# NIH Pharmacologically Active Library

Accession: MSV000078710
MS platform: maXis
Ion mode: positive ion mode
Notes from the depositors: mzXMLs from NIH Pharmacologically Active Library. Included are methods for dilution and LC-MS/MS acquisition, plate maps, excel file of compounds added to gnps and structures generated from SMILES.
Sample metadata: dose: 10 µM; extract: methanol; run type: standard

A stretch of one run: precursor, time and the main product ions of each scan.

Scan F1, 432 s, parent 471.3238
strong (>30%): 111.120 469.327 275.267 224.098 105.066 469.282 315.108 393.820 438.146 299.778 386.875 277.183 401.213 163.147

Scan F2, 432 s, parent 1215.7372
strong (>30%): 1215.750
medium (5-30%): 317.168 367.182 775.638 510.229 384.830 501.330 499.772 858.612 313.184 309.193 881.686 1213.720 226.946

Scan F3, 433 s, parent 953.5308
strong (>30%): 163.114 675.360 563.229 731.412 732.430 281.113 413.270 678.237 509.296 676.345 703.695 619.270 96.001 504.276

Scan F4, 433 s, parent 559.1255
strong (>30%): 559.133 265.028 555.752 540.565 227.031 191.137 285.018 490.313 476.250 184.122 186.121 315.175 316.184 379.969

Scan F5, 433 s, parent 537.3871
strong (>30%): 285.008 225.044 282.062 202.082 132.986 130.012 204.098 520.314 369.190 528.294 275.158 484.880 535.447 123.119

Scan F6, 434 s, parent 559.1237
strong (>30%): 559.118
medium (5-30%): 404.737 353.288 261.222 122.001 366.080 213.043 107.085 228.039 309.834 266.128 556.353 448.211 525.845

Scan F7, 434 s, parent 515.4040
strong (>30%): 147.088 73.948 172.075 158.959 111.116 267.191 468.420 105.072 143.011 145.097 161.021 324.978 497.230 153.193

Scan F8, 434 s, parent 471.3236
strong (>30%): 471.326
medium (5-30%): 200.117 152.074 429.313 149.126 210.116 397.307 193.068 366.042 159.082 160.080 101.059 409.395 469.373

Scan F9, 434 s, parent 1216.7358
strong (>30%): 371.167 923.754 219.173 963.494 313.182 279.930 686.411 1201.761 1187.630 938.750 1143.974 486.828 653.757 472.859

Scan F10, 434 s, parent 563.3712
strong (>30%): 563.378 561.409 561.131 232.798 487.373 147.115 203.184 251.158
medium (5-30%): 122.036 340.007 508.199 122.096 297.346 295.257

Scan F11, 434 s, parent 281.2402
strong (>30%): 149.021 107.058 131.002 186.093
medium (5-30%): 210.122 190.128 244.102 129.960 184.117 209.076 121.081 195.109 175.900 121.023

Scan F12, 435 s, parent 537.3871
strong (>30%): 537.393
medium (5-30%): 369.210 293.157 164.114 140.136 370.324 535.419 496.276 163.109 224.074 278.291 284.860 117.012 268.005

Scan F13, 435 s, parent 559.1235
strong (>30%): 559.129 557.510 557.478
medium (5-30%): 375.397 109.142 300.064 288.994 133.094 137.136 160.113 373.229 361.017 125.016 184.882

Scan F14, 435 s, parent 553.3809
strong (>30%): 267.006 225.043 299.063 207.026 223.064 282.045 551.406 133.099 196.903 419.187 298.360 550.622 135.985 281.047

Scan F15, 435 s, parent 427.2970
strong (>30%): 427.301 194.156 425.304
medium (5-30%): 115.044 425.162 313.154 272.241 327.234 217.139 309.138 384.229 342.242 366.210 107.085

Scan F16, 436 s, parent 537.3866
strong (>30%): 281.049 285.007 432.503 272.156 406.882 437.326 185.131 329.783 207.030 369.223 180.085 184.127 369.200 134.100

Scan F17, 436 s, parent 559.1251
strong (>30%): 557.471 538.531 95.087 225.047 437.218 115.955 556.461 210.018 269.999 263.191 409.282 398.280 453.184 522.368

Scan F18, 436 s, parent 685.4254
strong (>30%): 685.429 115.844 488.353
medium (5-30%): 357.249 683.676 284.115 250.250 302.843 479.182 135.056 184.882 391.087 544.497 648.536

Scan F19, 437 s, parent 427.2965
strong (>30%): 427.301 385.252 233.159 149.106 277.776 90.975 380.427 204.138 339.101 425.348 219.173 298.178 390.387
medium (5-30%): 225.163

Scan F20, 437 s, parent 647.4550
strong (>30%): 647.464 209.162 569.030 645.407 438.672 537.402 535.303 591.429
medium (5-30%): 603.411 304.164 198.883 281.250 315.186 250.181

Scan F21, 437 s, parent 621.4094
strong (>30%): 621.417 409.155 619.480 537.397 113.839 240.968 619.413
medium (5-30%): 163.149 424.440 132.993 286.940 449.219 616.506 227.121

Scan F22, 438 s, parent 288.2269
strong (>30%): 272.201 288.231 273.207 230.155
medium (5-30%): 252.121 171.107 270.329 158.087 278.181 260.193 176.074 202.128 175.101 149.924

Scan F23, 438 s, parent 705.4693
strong (>30%): 705.475
medium (5-30%): 157.095 165.087 338.236 649.423 637.477 175.947 228.060 483.229 679.476 552.388 639.263 115.076 175.135

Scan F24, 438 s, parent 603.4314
strong (>30%): 538.397 517.373 247.124 72.073 601.457 363.271 491.295 107.964 537.387 125.092 495.314 508.001 246.174 293.157

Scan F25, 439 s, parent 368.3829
strong (>30%): 368.385 312.332 236.098 132.084 183.038 185.119 172.171 213.154
medium (5-30%): 175.117 184.860 316.254 256.262 117.938 168.046

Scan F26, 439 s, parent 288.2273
strong (>30%): 272.200 288.230 273.206
medium (5-30%): 258.184 232.168 230.151 257.173 274.209 171.108 259.189 174.089 216.135 263.153 231.160

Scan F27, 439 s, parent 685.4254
strong (>30%): 683.410 573.315 217.112 250.175 300.154 670.999 352.670 389.239 177.119 629.375 149.128 227.129 170.083 262.168

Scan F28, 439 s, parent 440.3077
strong (>30%): 245.179 440.313 230.155 231.156 366.241 368.216 272.165 246.183 109.100 233.153 174.102
medium (5-30%): 422.303 394.306 118.033

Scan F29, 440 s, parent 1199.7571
strong (>30%): 1199.772 537.391
medium (5-30%): 219.174 538.386 1197.733 522.322 564.212 137.134 1184.161 539.404 731.333 531.056 922.553 685.498

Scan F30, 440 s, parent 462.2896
strong (>30%): 447.545 207.215 337.925 215.134 291.068 218.990 129.987 149.128 255.931 460.482 124.119 139.999 439.230 257.075

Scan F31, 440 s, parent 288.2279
strong (>30%): 272.200 288.231
medium (5-30%): 273.205 258.182 263.152 230.150 232.169 245.176
weak (<5%): 259.184

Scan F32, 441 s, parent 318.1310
strong (>30%): 141.021 114.010
medium (5-30%): 161.096 178.123 142.028 116.007 143.016 115.014 133.099 143.082 144.024 146.077 118.020 146.098

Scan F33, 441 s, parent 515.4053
strong (>30%): 143.014 243.134 257.250 381.234 159.082 124.079 233.132 303.282 115.022 161.099 144.000 280.136 149.130 285.290

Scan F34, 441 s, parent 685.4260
strong (>30%): 685.432
medium (5-30%): 301.199 648.931 683.435 119.084 125.076 184.054 307.184 219.176 401.196 553.258 646.479 509.326 169.044

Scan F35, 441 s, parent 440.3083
strong (>30%): 440.314 184.888 245.173 356.260 350.219 119.978 159.962 359.197 394.313 132.081 173.137 179.069 383.227 157.992

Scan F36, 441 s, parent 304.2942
strong (>30%): 212.236 148.082 91.089 107.046 138.051 147.084 197.124 274.172 255.218 261.141 269.195 221.099 245.188 276.143

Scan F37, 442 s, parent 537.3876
strong (>30%): 537.393
medium (5-30%): 496.290 369.207
weak (<5%): 240.915 497.304 331.132 430.282 109.100 249.879 266.105 427.401 218.843 151.098 189.125

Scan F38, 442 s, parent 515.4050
strong (>30%): 143.015 115.018
medium (5-30%): 104.999 161.029 239.238 133.030 257.249 107.085 106.002 89.007 51.032 106.992 163.026 299.137

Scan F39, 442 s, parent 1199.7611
strong (>30%): 1199.772
medium (5-30%): 537.394 538.390 219.173 921.588
weak (<5%): 685.438 1197.753 899.607 220.175 539.385 919.535 686.436 922.580 899.569

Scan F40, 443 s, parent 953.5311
strong (>30%): 563.224 163.111 619.288 731.414 564.230 676.351 675.347 415.173
medium (5-30%): 416.184 107.049 149.058 677.355 537.394 732.412

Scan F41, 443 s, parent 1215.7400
strong (>30%): 1215.738
medium (5-30%): 646.386 226.949 570.312 700.454 500.510 701.426 702.424 685.424 890.518 580.443 428.204 473.555 589.305

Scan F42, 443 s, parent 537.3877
strong (>30%): 496.293 497.298
medium (5-30%): 498.295 307.132 535.397 276.735 325.376
weak (<5%): 499.318 370.203 369.210 376.319 163.050 145.010 452.688

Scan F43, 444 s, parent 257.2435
strong (>30%): 171.103 165.072 184.122 170.091 117.077 240.172 199.082 244.164 107.085 128.122 170.938 156.071 244.207 152.981

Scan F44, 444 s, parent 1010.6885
strong (>30%): 537.395 496.294 538.398
medium (5-30%): 497.297 539.393 540.400

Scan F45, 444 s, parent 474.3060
strong (>30%): 250.063 362.185 306.125
medium (5-30%): 363.192 251.067 472.366 307.125 174.030 418.246 471.370 472.400 364.198 105.072 147.120

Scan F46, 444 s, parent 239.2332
strong (>30%): 197.107 183.094 189.087 195.086 117.957 156.079 181.077 115.964 59.030 196.102 130.060 118.964
medium (5-30%): 178.066

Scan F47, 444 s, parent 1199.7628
strong (>30%): 1199.779 537.393
medium (5-30%): 539.393 685.430 619.289 686.430 921.565 88.934 538.394 1197.782 714.661 615.582 506.683 900.595

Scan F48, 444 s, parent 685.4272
strong (>30%): 685.435 683.439
medium (5-30%): 225.094 449.328 133.099 252.870 571.225 244.123 483.807 643.371 301.265 266.176 215.125 98.113

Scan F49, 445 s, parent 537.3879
strong (>30%): 537.394
medium (5-30%): 496.295 497.296 369.203
weak (<5%): 495.361 535.316 205.206 143.016 493.247 370.223 418.120 292.067 111.111 272.195

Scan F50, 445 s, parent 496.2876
strong (>30%): 496.292
medium (5-30%): 229.201 447.305 413.727 421.676 324.261 288.912 451.347 302.122 198.112 442.217 492.187 357.136 363.772

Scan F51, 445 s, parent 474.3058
strong (>30%): 250.060 471.361 306.122 472.377 201.801 341.127 472.742 362.183 180.173 275.165 158.092 342.790 243.222 209.105

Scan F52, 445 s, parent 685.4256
strong (>30%): 685.427
medium (5-30%): 421.284 158.959 337.091 250.181 537.381 683.378 294.890 414.777 299.788 531.363 630.981 546.998 355.078

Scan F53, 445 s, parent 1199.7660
strong (>30%): 1199.773 537.393
medium (5-30%): 685.437 539.387 538.390 1164.347 439.034 220.175 619.296 811.197 732.275 1197.527 898.496 354.178

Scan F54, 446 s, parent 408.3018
strong (>30%): 250.179 184.893 164.108 150.089 309.214 136.075 185.047 91.053 119.080 220.161 391.225 190.164 239.134 229.110

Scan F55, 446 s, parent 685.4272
strong (>30%): 685.426
medium (5-30%): 683.418 601.193 301.151 394.894 184.892 682.473 304.292 307.914 345.212 145.094 630.391 629.352 463.299

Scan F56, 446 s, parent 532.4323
strong (>30%): 143.014 529.369 530.378 115.020
medium (5-30%): 496.803 146.103 274.805 145.010 94.121 337.273 283.119 189.084 201.005 527.781

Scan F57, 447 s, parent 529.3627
strong (>30%): 529.368 143.018
medium (5-30%): 526.387 322.210 332.114 119.019 127.072 190.090 93.071 291.231 492.350 129.072 161.022 219.182

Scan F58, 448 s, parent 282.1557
strong (>30%): 226.098 120.056
medium (5-30%): 123.079 197.079 180.082 183.069 161.084 131.072 197.105 240.177 185.125 194.101 199.102 252.111

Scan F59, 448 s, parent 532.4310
strong (>30%): 143.017 529.362 109.100 530.378 529.845 357.163 89.005 456.287
medium (5-30%): 174.128 292.186 495.004 529.449 95.087 106.002

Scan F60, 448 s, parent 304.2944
strong (>30%): 212.236 302.248 216.128 272.152 189.144 91.055 177.106 246.139 174.128 216.941 179.101 245.113 247.083 172.111

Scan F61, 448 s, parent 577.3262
strong (>30%): 240.957 409.145 242.961 411.142 168.939 170.935 336.158 241.968 160.135 150.947
medium (5-30%): 162.956 167.152 288.212 306.069

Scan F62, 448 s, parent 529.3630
strong (>30%): 143.014 529.366 119.080 269.878 115.020 177.053 301.286
medium (5-30%): 163.093 219.217 328.230 333.185 119.012 251.158 121.071

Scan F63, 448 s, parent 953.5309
strong (>30%): 619.288 163.111 107.050 563.228 675.354 564.227 415.165 537.394 471.237 620.287 676.364 731.422 565.230 242.856

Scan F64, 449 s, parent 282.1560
strong (>30%): 226.099 120.055 282.153 135.076 196.114 223.098 170.109 267.142 227.099 157.112 107.046
medium (5-30%): 108.067 105.074 158.097

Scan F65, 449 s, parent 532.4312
strong (>30%): 143.016 267.197 135.118 529.386 530.387 530.420
medium (5-30%): 158.979 115.019 145.006 116.024 107.078 117.016 117.075 101.055

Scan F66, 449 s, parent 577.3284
strong (>30%): 240.959 411.138
medium (5-30%): 168.940 170.936 180.941 188.952 222.961 455.772 270.228 320.195 269.868 575.519 197.132 133.083

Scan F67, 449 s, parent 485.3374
strong (>30%): 485.342 202.045 224.924
medium (5-30%): 120.041 141.186 351.833 175.138 415.081 107.085 205.154 259.157 295.893 374.132 135.118

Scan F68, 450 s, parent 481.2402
strong (>30%): 481.243 275.089 165.182 150.126 281.150 309.246 403.788 180.943 133.099 187.151 369.347 146.081 265.002 461.300

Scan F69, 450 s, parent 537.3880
strong (>30%): 537.392
medium (5-30%): 369.207
weak (<5%): 122.144 418.982 123.116 335.223 105.069 461.373 145.010 260.074 262.716 333.719 235.127 379.739

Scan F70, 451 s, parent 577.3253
strong (>30%): 240.958 186.951 577.333 411.141 409.147 242.956 539.422 143.014 151.022 170.936
medium (5-30%): 409.178 542.250 525.433 535.383

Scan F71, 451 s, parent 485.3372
strong (>30%): 485.336 483.353 161.139 204.192 228.120 108.073 365.288 121.097 305.195 438.058 482.293 265.066
medium (5-30%): 398.299 172.114

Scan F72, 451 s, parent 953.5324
strong (>30%): 563.223 675.346 619.287 731.404 107.047 415.173 164.115 163.113 564.228 329.208 620.284
medium (5-30%): 513.245 538.391 767.355

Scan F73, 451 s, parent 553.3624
strong (>30%): 511.294 551.408 550.626 551.337 281.267 119.086 275.115 234.032 116.930 280.163 529.300 374.363 522.003
medium (5-30%): 189.245

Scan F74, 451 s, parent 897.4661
strong (>30%): 537.395 563.235 619.287 163.110 537.455 107.049 676.339
medium (5-30%): 164.111 675.344 415.163 564.201 471.242 206.119 149.068

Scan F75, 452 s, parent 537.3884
strong (>30%): 537.392
weak (<5%): 369.211 495.361 370.212 411.282 186.145 216.998 302.842 535.333 355.295 149.021 252.115 369.079 505.519

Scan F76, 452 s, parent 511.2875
strong (>30%): 143.015 511.291 275.116
medium (5-30%): 115.020 133.041 276.120 161.027 121.066 229.154 481.275 236.245 509.361 163.146 221.966

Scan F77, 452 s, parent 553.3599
strong (>30%): 511.293 550.614 551.440
medium (5-30%): 275.115 551.348 109.098 72.907 326.305 393.215 131.175 230.154 123.079 129.985 137.136

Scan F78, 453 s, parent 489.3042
strong (>30%): 321.122 377.183 265.061
medium (5-30%): 486.345 487.387 121.101 122.091 303.802 95.081 109.101 161.104 349.143 457.333 123.082

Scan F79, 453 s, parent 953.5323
strong (>30%): 563.224 163.113 538.389 619.282 731.414 415.176
medium (5-30%): 149.059 564.231 267.129 676.357 205.120 107.050 675.352 537.389

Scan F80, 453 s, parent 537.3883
strong (>30%): 537.394
medium (5-30%): 369.206
weak (<5%): 370.205 497.279 492.593 123.113 179.170 508.288 504.718 362.888 441.224 360.907 371.158 115.020

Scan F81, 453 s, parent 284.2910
strong (>30%): 284.294 185.117
medium (5-30%): 186.186 98.868 240.165 96.079 102.086 212.132 121.104 266.280 143.087 171.099 196.107 224.139

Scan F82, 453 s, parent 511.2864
strong (>30%): 143.014 133.031
medium (5-30%): 115.021 494.924 135.117 230.196 468.769 52.932 209.194 229.204 276.106 487.328 119.082 214.918

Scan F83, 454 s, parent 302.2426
strong (>30%): 302.246 286.213
medium (5-30%): 212.238 287.223 230.152 109.098 189.111 260.215 277.164 216.198 273.197 242.186 260.122 231.156

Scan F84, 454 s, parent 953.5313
strong (>30%): 563.232 163.111 619.295 564.228 675.350 107.048 731.416 537.391 620.290 538.393
medium (5-30%): 676.356 143.011 732.417 205.117

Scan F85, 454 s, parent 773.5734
strong (>30%): 219.171 773.574 163.112 771.585 95.995 509.343 165.164 771.486
medium (5-30%): 601.417 662.263 462.823 466.754 538.381 231.112

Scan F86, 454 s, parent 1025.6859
strong (>30%): 537.394 511.295 143.017
medium (5-30%): 511.346 125.127 342.263 253.995 421.214 215.082 391.039 515.322 301.365 517.393 153.160

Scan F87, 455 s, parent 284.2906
strong (>30%): 284.294 171.106
medium (5-30%): 154.063 102.094 269.106 282.155 116.062 196.115 266.274 213.985 116.112 132.026 172.158 97.067

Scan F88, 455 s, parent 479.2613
strong (>30%): 479.267
medium (5-30%): 252.051 251.042 307.109 308.111 253.050
weak (<5%): 450.746 153.072 191.176 434.819 477.309 363.658 398.112 228.042

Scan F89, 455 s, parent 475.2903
strong (>30%): 251.045 307.107 363.169
medium (5-30%): 308.108 364.166 252.051 402.221 153.068 345.165 147.121 289.098 401.223 361.146 233.031

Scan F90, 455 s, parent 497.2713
strong (>30%): 497.275 441.215
medium (5-30%): 495.259 209.888 425.329 309.112 468.062 124.116 413.047 197.034 147.115 495.382 440.194 352.304

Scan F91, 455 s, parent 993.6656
strong (>30%): 537.393 479.266 538.396
medium (5-30%): 480.271 363.173 539.397 419.233 307.108 143.015
weak (<5%): 364.178 540.394 475.294
